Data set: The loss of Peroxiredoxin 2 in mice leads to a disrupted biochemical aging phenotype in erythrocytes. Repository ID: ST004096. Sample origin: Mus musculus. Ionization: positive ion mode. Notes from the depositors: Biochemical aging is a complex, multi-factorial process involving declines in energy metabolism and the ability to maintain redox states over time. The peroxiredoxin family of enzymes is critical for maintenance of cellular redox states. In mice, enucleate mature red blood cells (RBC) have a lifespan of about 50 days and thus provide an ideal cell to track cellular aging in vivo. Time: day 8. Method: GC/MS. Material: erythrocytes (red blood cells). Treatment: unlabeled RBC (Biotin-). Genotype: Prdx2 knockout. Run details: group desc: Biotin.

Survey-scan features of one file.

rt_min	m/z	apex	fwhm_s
14.72	160.2	2.0e6	1
14.72	146.2	1.9e6	2
14.72	123.1	1.9e6	2
14.72	149.2	1.9e6	2
14.72	117.1	1.8e6	1
14.72	163.2	1.8e6	2
14.72	74.1	1.8e6	2
14.72	118.2	1.7e6	1
14.72	327.4	1.6e6	1
14.72	132.1	1.5e6	2
14.72	217.3	1.5e6	1
14.72	275.4	1.5e6	2
14.72	97.1	1.4e6	2
14.72	144.2	1.4e6	1
14.72	157.1	1.4e6	1
14.72	94.1	1.3e6	2
14.72	173.2	1.3e6	1
14.72	148.2	1.3e6	2
14.72	203.2	1.3e6	1
14.72	72.2	1.2e6	2
14.72	134.2	1.2e6	2
14.72	111.1	1.1e6	2
14.72	443.4	1.1e6	1
14.72	106.1	1.1e6	2
14.72	108.1	1.1e6	2
14.72	199.2	1.1e6	1
14.72	175.2	1.1e6	1
14.72	158.2	1.1e6	1
14.72	215.3	1.1e6	1
14.72	92.1	1.0e6	2
14.72	77.1	1.0e6	2
14.72	122.2	1.0e6	2
14.72	201.2	1.0e6	1
14.72	189.2	1.0e6	1
14.72	233.2	1.0e6	2
14.72	127.1	9.5e5	2
14.72	155.2	9.5e5	1
14.72	246.3	9.2e5	1
14.72	185.2	9.2e5	1
14.72	137.2	9.0e5	2
14.72	326.3	8.6e5	2
14.72	206.3	8.5e5	2
14.72	274.3	8.3e5	1
14.72	191.2	8.3e5	2
14.72	193.2	8.3e5	2
14.72	187.2	8.1e5	2
14.72	301.3	8.1e5	1
14.72	177.2	8.1e5	2
14.72	214.3	8.0e5	1
14.72	259.3	7.9e5	1
14.72	367.3	7.8e5	1
14.72	142.2	7.4e5	1
14.72	116.1	7.4e5	1
14.72	70.2	6.8e5	2
14.72	162.2	6.7e5	1
14.72	171.1	6.4e5	2
14.72	115.1	6.2e5	2
14.72	229.3	6.1e5	1
14.72	78.2	6.0e5	1
14.72	227.2	5.9e5	1
14.72	200.2	5.6e5	1
14.72	245.3	5.5e5	1
14.72	273.3	5.3e5	2
14.72	340.4	5.2e5	1
14.72	174.2	5.1e5	1
14.72	325.1	4.8e5	2
14.72	202.3	4.8e5	2
14.72	172.2	4.7e5	2
14.72	366.5	4.7e5	1
14.72	197.2	4.7e5	1
14.72	179.2	4.6e5	2
14.72	169.1	4.5e5	1
14.72	181.1	4.4e5	1
14.72	188.2	4.4e5	3
14.72	216.3	4.4e5	1
14.72	204.3	4.4e5	2
14.72	228.3	4.3e5	1
14.72	212.2	4.2e5	1
14.72	195.3	4.1e5	2
14.72	241.3	4.1e5	2
14.72	186.2	4.0e5	1
14.72	141.1	4.0e5	1
14.72	196.2	3.7e5	1
14.72	53.1	3.5e5	2
14.72	182.2	3.5e5	1
14.72	183.3	3.5e5	1
14.72	61.1	3.4e5	1
14.72	176.2	3.3e5	2
14.72	457.5	3.3e5	1
14.73	67.1	2.7e6	1
14.73	128.0	1.8e6	1
14.73	56.1	1.0e6	2
14.73	68.2	9.3e5	2
14.73	80.1	6.3e5	2
14.73	101.1	4.9e5	1
14.73	103.1	4.3e5	1
14.73	156.2	4.2e5	1
14.73	244.9	3.9e5	2
14.73	90.1	3.3e5	2
14.99	341.1	4.5e5	15
15.00	147.1	4.4e5	15
15.08	206.3	4.7e5	1
15.23	72.6	5.0e5	2
15.24	206.3	3.6e5	2
15.28	147.1	4.4e5	22
15.77	72.7	6.6e5	1
15.89	311.3	4.3e5	4
15.93	206.5	4.6e5	3
16.20	280.6	3.3e5	2
16.25	206.6	6.7e5	1
16.38	311.3	6.8e5	2
16.43	191.1	3.4e5	10
16.47	72.5	3.3e5	1
17.15	341.1	4.3e5	13
17.21	206.4	4.6e5	1
17.39	311.3	4.0e5	2
17.46	206.3	4.8e5	9
17.68	206.4	3.9e5	1
17.82	206.3	4.5e5	2
17.97	206.5	3.3e5	3
